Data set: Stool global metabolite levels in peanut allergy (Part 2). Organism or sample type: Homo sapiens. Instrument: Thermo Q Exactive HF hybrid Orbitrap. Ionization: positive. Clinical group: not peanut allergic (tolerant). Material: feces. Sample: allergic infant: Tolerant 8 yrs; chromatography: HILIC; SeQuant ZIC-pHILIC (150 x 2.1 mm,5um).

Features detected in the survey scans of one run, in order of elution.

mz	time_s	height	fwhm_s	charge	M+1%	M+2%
154.087	301	3.2e5	21	-	-	-
283.128	301	3.1e5	48	-	-	-
281.148	301	3.0e5	56	-	-	-
176.038	301	2.6e5	56	-	-	-
251.139	301	2.3e5	25	-	-	-
264.135	301	2.1e5	19	-	-	-
269.176	301	2.1e5	24	-	-	-
304.185	301	1.9e5	44	-	-	-
227.102	301	1.9e5	29	-	-	-
128.108	301	1.9e5	16	-	-	-
168.077	301	1.7e5	26	-	-	-
284.162	301	1.7e5	33	-	-	-
304.210	301	1.6e5	19	-	-	-
230.138	301	1.6e5	31	-	-	-
195.138	301	1.5e5	56	-	-	-
255.133	302	4.3e5	45	-	-	-
236.103	302	1.8e5	31	-	-	-
152.071	302	1.5e5	55	-	-	-
177.066	302	1.4e5	25	-	-	-
220.108	302	1.3e5	16	-	-	-
287.233	303	4.8e5	38	-	-	-
126.055	303	3.9e5	9	-	-	-
199.144	303	3.6e5	31	-	-	-
135.102	303	2.5e5	58	-	-	-
234.153	303	1.9e5	23	-	-	-
282.135	303	1.9e5	49	-	-	-
172.134	303	1.9e5	29	-	-	-
470.268	303	1.7e5	15	-	-	-
248.103	303	1.7e5	42	-	-	-
325.138	303	1.7e5	60	-	-	-
274.175	303	1.4e5	76	-	-	-
173.101	305	2.0e5	31	-	-	-
204.087	305	1.7e5	18	-	-	-
231.160	305	1.4e5	35	-	-	-
272.114	305	1.3e5	22	-	-	-
248.186	306	1.7e5	47	-	-	-
313.187	306	1.7e5	75	-	-	-
289.120	306	1.4e5	34	-	-	-
76.040	307	1.9e5	14	-	-	-
228.153	307	1.7e5	31	-	-	-
